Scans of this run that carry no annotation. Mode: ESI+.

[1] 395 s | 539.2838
DOMINANT [50-100%]: m/z 225.1138; 183.1040; 165.0901
INTERMEDIATE [10-50%]: m/z 539.2863; 226.1207; 479.2637; 120.0621; 537.3399; 223.1146; 304.1110

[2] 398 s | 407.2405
DOMINANT [50-100%]: m/z 407.2372; 347.2179
INTERMEDIATE [10-50%]: m/z 295.1180; 235.0929; 149.0927; 296.1139; 348.2255; 405.2233; 189.0902; 133.0984

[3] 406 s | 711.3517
DOMINANT [50-100%]: m/z 217.1213
INTERMEDIATE [10-50%]: m/z 467.3700; 155.0744; 184.0755; 385.3366; 179.1112; 101.0576; 145.0981; 523.4739; 283.2618

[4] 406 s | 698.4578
DOMINANT [50-100%]: m/z 184.0730
INTERMEDIATE [10-50%]: m/z 523.4773; 185.0790
MINOR [0-10%]: m/z 109.0976; 225.1208; 185.1345; 409.2175; 592.4178; 664.4540; 695.3866

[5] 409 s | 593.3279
DOMINANT [50-100%]: m/z 593.3287
INTERMEDIATE [10-50%]: m/z 211.0799; 381.2020; 109.0653; 533.3126; 555.3087; 473.2743; 433.2168; 121.1010; 495.4163

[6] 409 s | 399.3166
DOMINANT [50-100%]: m/z 399.3126
INTERMEDIATE [10-50%]: m/z 256.2615; 101.0705; 164.9989; 349.1777; 163.1440; 107.0847; 232.1117; 143.0826; 121.0974

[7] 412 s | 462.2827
DOMINANT [50-100%]: m/z 462.2869; 350.1586
INTERMEDIATE [10-50%]: m/z 208.1317; 181.1270; 351.1659; 226.1495; 290.1382; 428.2245; 121.1015; 402.2660

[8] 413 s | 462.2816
DOMINANT [50-100%]: m/z 208.1300; 226.1454; 181.1228; 350.1581
INTERMEDIATE [10-50%]: m/z 402.2674; 409.3546; 290.1325; 255.0846; 151.1644; 334.2024

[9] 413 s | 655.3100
DOMINANT [50-100%]: m/z 522.2784; 413.3226; 610.2837; 119.0860; 595.2930; 118.0777; 240.1282; 404.1540; 283.1732; 653.3929

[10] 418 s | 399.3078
DOMINANT [50-100%]: m/z 399.3072
MINOR [0-10%]: m/z 144.0637; 184.0763; 259.1952; 144.0853; 121.1005; 183.1229; 235.0913; 111.1057; 119.9495

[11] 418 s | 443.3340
DOMINANT [50-100%]: m/z 443.3323
INTERMEDIATE [10-50%]: m/z 163.1515
MINOR [0-10%]: m/z 199.1100; 161.1319; 332.1459; 269.2334; 123.1003; 133.0992; 121.0978; 213.1316

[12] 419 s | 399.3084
DOMINANT [50-100%]: m/z 399.3077
INTERMEDIATE [10-50%]: m/z 184.0699
MINOR [0-10%]: m/z 397.2354; 191.0333; 129.0703; 116.0748; 131.9725; 167.1054; 126.0014; 271.9143

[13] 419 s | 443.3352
DOMINANT [50-100%]: m/z 443.3359
INTERMEDIATE [10-50%]: m/z 161.1295
MINOR [0-10%]: m/z 166.0566; 151.0788; 255.1768; 162.1264; 187.1462; 341.3340; 185.1355; 147.1223

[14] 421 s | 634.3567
DOMINANT [50-100%]: m/z 634.3536; 574.3350
INTERMEDIATE [10-50%]: m/z 260.1659; 320.1825; 233.1591; 184.0698; 462.2134; 278.1853; 261.1693; 190.1148

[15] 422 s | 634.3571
DOMINANT [50-100%]: m/z 574.3286; 605.2344; 260.1596; 278.1724; 631.4506; 574.3666; 577.2635; 632.5549; 527.2103; 175.1270

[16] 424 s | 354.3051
DOMINANT [50-100%]: m/z 118.0864; 109.0979; 123.1181; 95.0880; 207.0924; 189.1656; 157.1000; 197.0992; 313.2880
INTERMEDIATE [10-50%]: m/z 266.1074

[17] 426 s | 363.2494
DOMINANT [50-100%]: m/z 363.2505
INTERMEDIATE [10-50%]: m/z 231.1081; 276.0967; 209.1215; 251.0532; 105.0376; 174.1040; 122.9802; 129.0719; 235.0963

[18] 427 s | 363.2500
DOMINANT [50-100%]: m/z 363.2473
INTERMEDIATE [10-50%]: m/z 209.1156
MINOR [0-10%]: m/z 333.2332; 158.0689; 341.1757; 184.0754; 116.1059; 124.0794; 333.1424; 279.1005

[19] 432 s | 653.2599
DOMINANT [50-100%]: m/z 579.2243; 653.2621
INTERMEDIATE [10-50%]: m/z 580.2316; 594.2353; 621.2354; 479.1977; 509.4129; 534.1753; 651.3543; 140.9022

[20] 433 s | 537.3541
DOMINANT [50-100%]: m/z 537.3525
INTERMEDIATE [10-50%]: m/z 173.1373; 147.1147; 203.1788; 497.3650; 306.1757; 493.3536; 95.0869; 107.0842; 492.2832

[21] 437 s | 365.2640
DOMINANT [50-100%]: m/z 211.1490; 151.0392; 299.1980; 129.0669
INTERMEDIATE [10-50%]: m/z 181.1182; 284.2991; 239.1089; 256.2880; 155.1009; 242.1301

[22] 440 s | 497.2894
DOMINANT [50-100%]: m/z 497.2875
INTERMEDIATE [10-50%]: m/z 185.0803
MINOR [0-10%]: m/z 495.2831; 435.2661; 183.0642; 184.0697; 145.1313; 409.3517; 173.1017; 161.1409

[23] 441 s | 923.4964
DOMINANT [50-100%]: m/z 923.4926
MINOR [0-10%]: m/z 381.2405; 123.1116; 505.2751; 626.3685; 184.0676; 644.0164; 157.0829; 163.0859; 894.4250

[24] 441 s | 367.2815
DOMINANT [50-100%]: m/z 367.2845
INTERMEDIATE [10-50%]: m/z 365.2512; 256.2925; 284.2924; 285.2967; 145.0205; 137.1310; 185.0952; 184.0691; 200.1459

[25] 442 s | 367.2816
DOMINANT [50-100%]: m/z 163.1484; 135.1137; 256.2931; 195.1178; 157.0998; 213.1617; 285.3120
INTERMEDIATE [10-50%]: m/z 201.1267; 309.1375; 243.2136

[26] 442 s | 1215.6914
DOMINANT [50-100%]: m/z 625.2661
INTERMEDIATE [10-50%]: m/z 626.2771; 627.2800
MINOR [0-10%]: m/z 625.1910; 623.2316; 523.4585; 522.3141; 625.3968; 472.3936; 129.0578

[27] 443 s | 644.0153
DOMINANT [50-100%]: m/z 333.2407
INTERMEDIATE [10-50%]: m/z 334.2415; 105.0743; 109.0997; 293.1595; 140.0659
MINOR [0-10%]: m/z 642.4523; 314.2635; 106.0311; 245.2238

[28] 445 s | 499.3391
DOMINANT [50-100%]: m/z 499.3423
INTERMEDIATE [10-50%]: m/z 497.2970; 485.3227; 177.0566; 241.1795; 109.1014; 239.0557; 386.3022
MINOR [0-10%]: m/z 169.0842; 211.0976

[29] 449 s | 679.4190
DOMINANT [50-100%]: m/z 679.4220
MINOR [0-10%]: m/z 184.0727; 677.3918; 324.1962; 233.1173; 127.0426; 181.1156; 621.3438; 514.4119; 171.0831

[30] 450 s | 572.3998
DOMINANT [50-100%]: m/z 389.2507; 447.2899
INTERMEDIATE [10-50%]: m/z 331.2072; 117.0897; 233.1744; 505.3231; 445.2814; 390.2506; 503.3164; 506.3461

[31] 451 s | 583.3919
DOMINANT [50-100%]: m/z 583.3871
MINOR [0-10%]: m/z 182.0776; 175.1103; 581.3856; 234.1086; 154.0835; 224.1438; 558.0262; 331.2023; 512.1917

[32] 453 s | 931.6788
DOMINANT [50-100%]: m/z 477.3276
INTERMEDIATE [10-50%]: m/z 478.3334; 495.3402
MINOR [0-10%]: m/z 479.3335; 433.3387; 437.3441; 203.1797; 455.3417; 496.3471; 504.3214

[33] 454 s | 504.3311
DOMINANT [50-100%]: m/z 504.3271
INTERMEDIATE [10-50%]: m/z 197.0814; 392.1996; 245.1456; 444.2977; 234.1108; 165.0621; 236.1385; 181.1178; 95.1021

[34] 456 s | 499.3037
DOMINANT [50-100%]: m/z 499.3066
INTERMEDIATE [10-50%]: m/z 234.1143; 191.1812; 203.1731; 328.2080
MINOR [0-10%]: m/z 159.0507; 497.3536; 236.1353; 96.0861; 97.0658

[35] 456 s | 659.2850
DOMINANT [50-100%]: m/z 659.2836
INTERMEDIATE [10-50%]: m/z 267.1253; 185.1217; 184.0764; 246.1617; 391.1688; 629.2345; 261.1600; 561.2814; 573.2505

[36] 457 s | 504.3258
DOMINANT [50-100%]: m/z 504.3294; 236.1274; 444.3061
INTERMEDIATE [10-50%]: m/z 332.1820; 254.1393; 445.3123; 208.1291; 216.0925; 392.2019; 163.1099

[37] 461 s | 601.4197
DOMINANT [50-100%]: m/z 447.2995; 389.2575; 117.0882; 505.3364; 313.1990; 175.1288; 563.3682; 409.2707; 239.0944; 543.3743

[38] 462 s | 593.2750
DOMINANT [50-100%]: m/z 593.2750
INTERMEDIATE [10-50%]: m/z 533.2545; 534.2568; 590.3566; 591.3661
MINOR [0-10%]: m/z 505.2306; 564.2325; 530.3469; 297.1081; 263.1250

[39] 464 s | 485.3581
DOMINANT [50-100%]: m/z 485.3543
INTERMEDIATE [10-50%]: m/z 97.0649; 199.1467; 273.1892; 227.1839; 393.3534; 155.0533; 189.1708; 199.1042; 125.0974

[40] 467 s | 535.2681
DOMINANT [50-100%]: m/z 535.2649
INTERMEDIATE [10-50%]: m/z 507.2701
MINOR [0-10%]: m/z 447.2164; 435.2557; 436.2516; 419.1802; 434.2358; 506.2273; 520.2395; 463.2743

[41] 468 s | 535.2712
DOMINANT [50-100%]: m/z 535.2689
INTERMEDIATE [10-50%]: m/z 207.1105; 532.3593; 435.2648; 211.0712; 509.2881; 134.0999
MINOR [0-10%]: m/z 508.2791; 193.1200; 447.2125

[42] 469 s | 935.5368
DOMINANT [50-100%]: m/z 935.5313
INTERMEDIATE [10-50%]: m/z 933.4957
MINOR [0-10%]: m/z 115.0819; 292.0945; 932.5339; 389.1917; 412.3555; 267.1420; 271.1530; 325.2695

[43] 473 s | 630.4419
DOMINANT [50-100%]: m/z 389.2548; 447.3074
INTERMEDIATE [10-50%]: m/z 563.3810; 619.4056; 505.3401; 175.1353; 572.3990; 447.2586; 186.1249; 280.2419

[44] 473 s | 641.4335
DOMINANT [50-100%]: m/z 641.4262
INTERMEDIATE [10-50%]: m/z 639.2887
MINOR [0-10%]: m/z 639.4504; 607.2422; 564.3583; 165.0895; 137.0950; 386.1891; 261.1923; 265.2627

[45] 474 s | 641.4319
DOMINANT [50-100%]: m/z 641.4315; 639.2868
INTERMEDIATE [10-50%]: m/z 621.2546; 552.2682; 389.2450
MINOR [0-10%]: m/z 621.4072; 579.2640; 535.2600; 580.2643; 595.3005

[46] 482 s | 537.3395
DOMINANT [50-100%]: m/z 537.3444; 477.3139
INTERMEDIATE [10-50%]: m/z 213.0819; 535.3360; 305.1776; 195.0638; 423.1926; 425.2169; 149.0599; 297.2471

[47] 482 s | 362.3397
DOMINANT [50-100%]: m/z 362.3381
INTERMEDIATE [10-50%]: m/z 95.0828; 280.2664; 137.1209; 128.1055; 149.1277; 294.2777; 123.0769; 140.1146; 109.0972

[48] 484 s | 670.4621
DOMINANT [50-100%]: m/z 568.4284; 389.2360; 651.2772; 667.5680; 582.2274; 215.1551; 575.5074; 161.1392; 422.2627; 259.2075

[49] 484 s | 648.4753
DOMINANT [50-100%]: m/z 117.0915; 568.4376; 590.4198; 367.2652; 591.4272; 646.4269
INTERMEDIATE [10-50%]: m/z 233.1819; 646.2750; 309.2223; 157.1244

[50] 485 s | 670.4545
DOMINANT [50-100%]: m/z 670.4565
INTERMEDIATE [10-50%]: m/z 622.0253
MINOR [0-10%]: m/z 259.2049; 117.0898; 311.1452; 313.1886; 309.1427; 115.0811; 668.5181; 195.1309

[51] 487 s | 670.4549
DOMINANT [50-100%]: m/z 670.4487
INTERMEDIATE [10-50%]: m/z 311.1516
MINOR [0-10%]: m/z 184.0701; 376.2710; 573.4970; 667.5751; 396.2762; 281.2327; 315.1902; 278.2436

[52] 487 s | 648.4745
DOMINANT [50-100%]: m/z 590.4088
INTERMEDIATE [10-50%]: m/z 396.2745; 568.4348; 284.1501; 456.2975; 175.1353; 645.4543; 184.0785; 591.4255; 115.0806

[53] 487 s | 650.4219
DOMINANT [50-100%]: m/z 590.3884; 284.1516
INTERMEDIATE [10-50%]: m/z 568.4146; 650.4175; 396.2691; 561.2404; 591.3977; 443.3583; 337.2342; 478.2701

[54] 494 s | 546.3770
DOMINANT [50-100%]: m/z 546.3748
INTERMEDIATE [10-50%]: m/z 434.2538; 544.3558; 165.0536; 183.0597; 543.4412
MINOR [0-10%]: m/z 435.2554; 544.4208; 135.0747; 544.4528

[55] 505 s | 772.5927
DOMINANT [50-100%]: m/z 184.0719
INTERMEDIATE [10-50%]: m/z 300.2890; 292.2585; 275.2379
MINOR [0-10%]: m/z 574.5205; 274.2497; 257.2256; 301.2917; 756.5579; 592.5382

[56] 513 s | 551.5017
DOMINANT [50-100%]: m/z 225.1249; 355.2599; 243.1324
INTERMEDIATE [10-50%]: m/z 337.2501; 467.3918; 439.3236; 151.1214; 179.1129; 356.2649; 338.2550

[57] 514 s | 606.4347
DOMINANT [50-100%]: m/z 276.1596; 258.1476; 606.4406
INTERMEDIATE [10-50%]: m/z 322.1682; 277.1615; 336.1747; 235.1324; 189.1269; 177.0865; 149.0965

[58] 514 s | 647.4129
DOMINANT [50-100%]: m/z 647.4074; 645.4918
INTERMEDIATE [10-50%]: m/z 281.1410; 587.3993; 263.1259; 235.1292; 147.1114; 588.3938; 155.0777; 125.1293

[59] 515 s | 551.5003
DOMINANT [50-100%]: m/z 225.1241
INTERMEDIATE [10-50%]: m/z 243.1336; 511.2944; 551.5061; 377.1877; 97.0991; 467.3756; 309.2512; 197.1252; 152.1248

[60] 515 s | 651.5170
DOMINANT [50-100%]: m/z 651.5123
INTERMEDIATE [10-50%]: m/z 339.2472; 335.2556
MINOR [0-10%]: m/z 538.3394; 340.2495; 648.3981; 649.4594; 336.2566; 494.3557; 539.3289

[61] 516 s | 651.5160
DOMINANT [50-100%]: m/z 651.5154
INTERMEDIATE [10-50%]: m/z 208.0563
MINOR [0-10%]: m/z 185.0915; 335.2522; 339.2502; 193.1120; 109.0986; 253.1237; 649.3861; 111.1113

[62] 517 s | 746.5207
DOMINANT [50-100%]: m/z 195.0024
INTERMEDIATE [10-50%]: m/z 685.4659; 117.0928; 184.0757; 196.0091; 505.3286; 603.5296; 686.4548; 233.1766; 186.1241

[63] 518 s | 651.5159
DOMINANT [50-100%]: m/z 651.5180
INTERMEDIATE [10-50%]: m/z 339.2502; 335.2556
MINOR [0-10%]: m/z 308.1516; 340.2569; 648.4083; 167.0729; 649.5057; 161.1192; 247.1166

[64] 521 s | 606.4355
DOMINANT [50-100%]: m/z 322.1661
INTERMEDIATE [10-50%]: m/z 276.1595; 323.1681; 434.2969; 192.0699; 606.4296; 304.1550; 262.1444; 546.4392; 147.0459

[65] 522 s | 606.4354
DOMINANT [50-100%]: m/z 322.1635; 276.1579
INTERMEDIATE [10-50%]: m/z 434.2843; 304.1552; 323.1734; 546.4125; 435.2910
MINOR [0-10%]: m/z 205.1243; 148.0749; 135.1128

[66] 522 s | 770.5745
DOMINANT [50-100%]: m/z 290.2496; 184.0717; 334.1656
INTERMEDIATE [10-50%]: m/z 590.5092; 288.1668; 613.5181; 614.5209; 308.2639; 768.4853; 663.5071

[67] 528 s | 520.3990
DOMINANT [50-100%]: m/z 250.1449
INTERMEDIATE [10-50%]: m/z 296.1509; 251.1430; 149.0962; 408.2769; 191.1032; 278.1447; 232.1327
MINOR [0-10%]: m/z 279.1436; 181.1221

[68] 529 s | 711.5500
DOMINANT [50-100%]: m/z 308.1460
INTERMEDIATE [10-50%]: m/z 610.4687; 518.2719; 290.1406; 251.0878; 340.2158; 246.1713; 368.2014; 494.3604; 711.5564

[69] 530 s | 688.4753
DOMINANT [50-100%]: m/z 688.4774
INTERMEDIATE [10-50%]: m/z 628.4544; 516.3254; 308.1501; 576.3472
MINOR [0-10%]: m/z 686.4596; 629.4561; 517.3345; 290.1349; 262.1484

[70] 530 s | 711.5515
DOMINANT [50-100%]: m/z 308.1514; 262.2521
INTERMEDIATE [10-50%]: m/z 368.2036; 262.1407; 290.1396; 267.1179; 610.4567; 244.1371; 386.2149; 498.3379

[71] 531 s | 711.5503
DOMINANT [50-100%]: m/z 308.1470
INTERMEDIATE [10-50%]: m/z 368.1984; 272.1252; 247.1502; 290.1299; 262.2516; 219.1482; 337.1417; 184.0692; 262.1389

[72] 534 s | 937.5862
DOMINANT [50-100%]: m/z 937.5922
MINOR [0-10%]: m/z 681.3464; 581.2256; 415.1880; 935.5469; 659.3615; 877.6091; 935.6925; 114.0536; 681.6311

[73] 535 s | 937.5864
DOMINANT [50-100%]: m/z 937.5771
INTERMEDIATE [10-50%]: m/z 934.5968; 477.2630; 196.1690; 523.4633; 659.3713; 489.2913; 225.2140; 637.2942; 231.0913

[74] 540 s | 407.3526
DOMINANT [50-100%]: m/z 125.0583; 389.3354
INTERMEDIATE [10-50%]: m/z 193.1188; 99.0432; 179.1101; 175.1145; 371.3379; 100.0482; 147.1169; 347.3400

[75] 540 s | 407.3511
DOMINANT [50-100%]: m/z 389.3323; 125.0597; 99.0442; 147.0811
INTERMEDIATE [10-50%]: m/z 371.3224; 390.3414; 175.1048; 185.1313; 191.1301; 347.3337

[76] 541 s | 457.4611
DOMINANT [50-100%]: m/z 95.0849; 109.0985
INTERMEDIATE [10-50%]: m/z 137.1295; 403.4486; 123.1160; 97.1020; 113.0931; 151.1471; 110.1094; 231.1322

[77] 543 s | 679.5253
DOMINANT [50-100%]: m/z 335.1978
INTERMEDIATE [10-50%]: m/z 391.2515; 465.3232; 521.3896; 466.3389; 336.1933; 279.1269; 307.2008; 595.4832; 677.4175

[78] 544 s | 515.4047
DOMINANT [50-100%]: m/z 193.1216
INTERMEDIATE [10-50%]: m/z 482.3714; 293.0373; 194.1250; 197.0193; 404.2408
MINOR [0-10%]: m/z 203.0963; 213.1162; 109.0981; 163.9598

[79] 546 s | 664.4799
DOMINANT [50-100%]: m/z 552.3517; 553.3777; 492.3307; 440.2202
INTERMEDIATE [10-50%]: m/z 353.2623; 334.2029; 661.5170; 232.1402; 662.4899; 290.2050

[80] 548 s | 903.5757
DOMINANT [50-100%]: m/z 625.2669
INTERMEDIATE [10-50%]: m/z 565.2416; 842.5954; 626.2632; 566.2488; 901.6019; 538.2676; 388.1667; 885.5511; 539.2550

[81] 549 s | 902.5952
DOMINANT [50-100%]: m/z 902.5950
INTERMEDIATE [10-50%]: m/z 900.5889; 625.2686; 842.5651; 537.2546
MINOR [0-10%]: m/z 843.5876; 608.2599; 566.2505; 430.3796; 626.2788

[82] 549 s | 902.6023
DOMINANT [50-100%]: m/z 902.5935
INTERMEDIATE [10-50%]: m/z 625.2628; 360.1798; 626.2736; 842.5779; 538.2584; 843.5680; 503.2440; 342.1703; 388.1702

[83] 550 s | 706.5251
DOMINANT [50-100%]: m/z 706.5261; 594.4050
INTERMEDIATE [10-50%]: m/z 482.2821; 595.4059; 278.1360; 352.1381; 265.1751; 548.3952; 563.4980; 177.0851

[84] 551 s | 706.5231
DOMINANT [50-100%]: m/z 706.5261; 594.3966; 482.2786
INTERMEDIATE [10-50%]: m/z 306.1399; 595.3955; 418.2598; 352.1394; 324.1848; 438.2796; 216.1422

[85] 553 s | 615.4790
DOMINANT [50-100%]: m/z 177.0881
INTERMEDIATE [10-50%]: m/z 193.1176; 309.2031; 337.2343
MINOR [0-10%]: m/z 469.3487; 178.0882; 223.0594; 194.1232; 338.2345; 241.0727

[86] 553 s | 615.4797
DOMINANT [50-100%]: m/z 177.0883; 193.1189
INTERMEDIATE [10-50%]: m/z 223.0594; 337.2329; 241.0703; 469.3481; 169.0496; 195.0639; 309.2062
MINOR [0-10%]: m/z 151.0741

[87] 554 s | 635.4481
DOMINANT [50-100%]: m/z 635.4510
INTERMEDIATE [10-50%]: m/z 523.3256; 633.4355; 524.3262
MINOR [0-10%]: m/z 633.3737; 411.1912; 579.3895; 521.3085; 449.2530; 412.2111

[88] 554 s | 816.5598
DOMINANT [50-100%]: m/z 816.5556
INTERMEDIATE [10-50%]: m/z 814.5342; 362.1660; 184.0748; 815.0362
MINOR [0-10%]: m/z 756.5309; 644.4312; 316.1497; 125.1437; 360.1468

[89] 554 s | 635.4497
DOMINANT [50-100%]: m/z 635.4476
INTERMEDIATE [10-50%]: m/z 633.4356; 521.2996; 523.3149; 522.3091; 524.3229
MINOR [0-10%]: m/z 501.2472; 241.0697; 276.1037; 263.1719

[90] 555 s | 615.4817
DOMINANT [50-100%]: m/z 241.0722; 223.0594; 177.0889
INTERMEDIATE [10-50%]: m/z 193.1188; 195.0635; 337.2340; 151.0746; 309.2036; 179.0356; 197.0765

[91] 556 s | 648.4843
DOMINANT [50-100%]: m/z 286.1398; 519.3640; 520.3732; 648.4857; 304.1546
INTERMEDIATE [10-50%]: m/z 322.1590; 191.1260; 378.2309; 190.1193; 462.2813

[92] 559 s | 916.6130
DOMINANT [50-100%]: m/z 916.6136
MINOR [0-10%]: m/z 856.6118; 195.0028; 378.1853; 332.1846; 473.9261; 333.1858; 268.1615; 314.1747; 286.1808

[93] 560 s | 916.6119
DOMINANT [50-100%]: m/z 916.6141
MINOR [0-10%]: m/z 645.3352; 360.1764; 856.5756; 361.1856; 745.4643; 914.5974; 314.1718; 673.3856; 747.4958

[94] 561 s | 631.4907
DOMINANT [50-100%]: m/z 631.4883
INTERMEDIATE [10-50%]: m/z 351.2178; 265.2005; 318.2042; 251.2287; 183.1376; 119.0541
MINOR [0-10%]: m/z 169.1234; 257.0915; 363.2480

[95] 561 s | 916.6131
DOMINANT [50-100%]: m/z 916.6027
MINOR [0-10%]: m/z 378.1771; 745.4891; 914.5974; 645.3386; 101.0720; 856.5943; 196.1042; 361.4274; 155.1029

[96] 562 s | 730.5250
DOMINANT [50-100%]: m/z 730.5237; 391.2808
INTERMEDIATE [10-50%]: m/z 477.3114; 728.5029; 392.2765; 589.5144; 590.5184; 475.2111; 251.1228; 164.0045

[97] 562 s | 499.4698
DOMINANT [50-100%]: m/z 121.1000; 109.1000; 95.0808; 123.1122; 413.4160
INTERMEDIATE [10-50%]: m/z 97.1028; 179.1404; 175.1466; 105.0693; 161.1252

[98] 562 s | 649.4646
DOMINANT [50-100%]: m/z 649.4674
INTERMEDIATE [10-50%]: m/z 647.4467; 537.3363; 535.3225; 213.0785; 589.4498
MINOR [0-10%]: m/z 231.0793; 294.1283; 281.1246; 538.3374

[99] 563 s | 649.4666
DOMINANT [50-100%]: m/z 649.4629
INTERMEDIATE [10-50%]: m/z 647.4468; 537.3287; 294.1310; 589.4365
MINOR [0-10%]: m/z 214.0764; 590.4498; 95.0885; 213.0674; 311.0422

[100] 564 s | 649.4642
DOMINANT [50-100%]: m/z 649.4660; 213.0743
INTERMEDIATE [10-50%]: m/z 647.4498; 589.4437; 537.3393; 423.1970; 590.4564; 294.1355; 477.3226; 195.0652

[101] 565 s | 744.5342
DOMINANT [50-100%]: m/z 744.5408
INTERMEDIATE [10-50%]: m/z 195.0031; 308.1507; 572.3879; 684.5256; 742.5200; 632.4112; 186.0706
MINOR [0-10%]: m/z 688.5016; 309.1505

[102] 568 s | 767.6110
DOMINANT [50-100%]: m/z 308.1476
INTERMEDIATE [10-50%]: m/z 765.5789; 244.1346; 308.1856; 272.1264; 97.0642; 236.1262; 307.1452; 421.2609; 216.9842

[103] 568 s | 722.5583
DOMINANT [50-100%]: m/z 308.1490; 262.1424; 251.0891
INTERMEDIATE [10-50%]: m/z 290.1344; 551.4985; 244.1294; 234.1509; 280.1559; 288.1199; 309.1581

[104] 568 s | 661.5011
DOMINANT [50-100%]: m/z 661.5068; 349.2437
INTERMEDIATE [10-50%]: m/z 109.1056; 244.1334; 308.1509; 405.2697; 234.1464; 279.1947; 659.4970; 281.0830

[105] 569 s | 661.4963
DOMINANT [50-100%]: m/z 661.4960
INTERMEDIATE [10-50%]: m/z 349.2337; 658.4937; 405.2557; 437.2252; 147.0428; 577.4123; 658.5702; 174.1220
MINOR [0-10%]: m/z 369.3676

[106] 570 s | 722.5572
DOMINANT [50-100%]: m/z 308.1490
INTERMEDIATE [10-50%]: m/z 216.1382; 262.1441; 251.0940; 309.1521; 551.5067; 244.1308; 290.1470; 552.5084
MINOR [0-10%]: m/z 280.1551

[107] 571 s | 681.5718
DOMINANT [50-100%]: m/z 282.2786; 666.6459
INTERMEDIATE [10-50%]: m/z 262.1082; 264.2637; 300.2908; 661.5206; 264.1203; 348.6826; 267.1410; 215.0378

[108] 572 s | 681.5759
DOMINANT [50-100%]: m/z 264.1186; 282.2845
INTERMEDIATE [10-50%]: m/z 265.1314; 666.6464; 587.4990; 262.0999; 681.5740; 190.1212; 264.2668; 282.1292

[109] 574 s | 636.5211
DOMINANT [50-100%]: m/z 264.1244
INTERMEDIATE [10-50%]: m/z 192.1384; 190.1226; 218.1165; 265.1322; 150.0882; 236.1285
MINOR [0-10%]: m/z 163.1109; 282.1331; 379.2223

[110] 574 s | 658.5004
DOMINANT [50-100%]: m/z 658.5002
INTERMEDIATE [10-50%]: m/z 546.3729; 547.3809
MINOR [0-10%]: m/z 434.2477; 656.4865; 435.2620; 548.3812; 416.2562; 322.1273; 416.2301

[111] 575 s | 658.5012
DOMINANT [50-100%]: m/z 658.5068
INTERMEDIATE [10-50%]: m/z 546.3827; 434.2620; 656.5053
MINOR [0-10%]: m/z 547.3925; 547.3719; 544.3723; 656.4574; 545.3667; 416.2542

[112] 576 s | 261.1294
DOMINANT [50-100%]: m/z 261.1300
INTERMEDIATE [10-50%]: m/z 185.0139
MINOR [0-10%]: m/z 173.0788; 172.0685; 181.9609; 259.1084; 218.1346; 243.8760

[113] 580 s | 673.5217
DOMINANT [50-100%]: m/z 177.0859; 337.2340
INTERMEDIATE [10-50%]: m/z 265.1778; 193.1213; 497.3754; 338.2338
MINOR [0-10%]: m/z 575.4958; 425.3267; 249.1481; 409.3020

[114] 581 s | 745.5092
DOMINANT [50-100%]: m/z 195.0029
INTERMEDIATE [10-50%]: m/z 551.5135; 176.9886; 573.4832; 552.5078
MINOR [0-10%]: m/z 743.5246; 603.5339; 742.5450; 196.0058; 109.0929

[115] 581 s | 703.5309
DOMINANT [50-100%]: m/z 177.0853
INTERMEDIATE [10-50%]: m/z 178.0925; 265.1754; 427.3327; 337.2329; 563.4901; 409.2876; 700.6194; 492.3311; 472.2437

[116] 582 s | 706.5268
DOMINANT [50-100%]: m/z 706.5341; 177.0860
INTERMEDIATE [10-50%]: m/z 594.4097; 337.2295; 265.1708; 422.2716; 497.3596; 337.2579; 265.1949; 221.0933

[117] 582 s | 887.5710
DOMINANT [50-100%]: m/z 609.2700; 887.5751
INTERMEDIATE [10-50%]: m/z 591.2678; 610.2688; 608.2803; 548.2090; 577.2751; 593.2631; 531.2506; 592.2678

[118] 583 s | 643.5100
DOMINANT [50-100%]: m/z 177.0875
INTERMEDIATE [10-50%]: m/z 193.1186; 337.2345; 497.3846; 178.0872
MINOR [0-10%]: m/z 498.3833; 338.2395; 265.1733; 194.1229; 365.2006

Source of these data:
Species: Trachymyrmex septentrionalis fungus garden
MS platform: maXis
Preparation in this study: Fungus garden extracted with DCM:MeOH 2:1; UPLC on Kinetex 1.7 um C18 column (50x2.1 mm) with maXis Q-TOF (Bruker) ESI MS/MS.
Extract: DCM:MeOH 2:1
Material: fungus garden
Method: C18 UHPLC, maXis Q-TOF ESI
Project: 20180213 NSF FGA metadata MassIVE
Keywords: Fungus-growing Ants, Trachymyrmex septentrionalis
MassIVE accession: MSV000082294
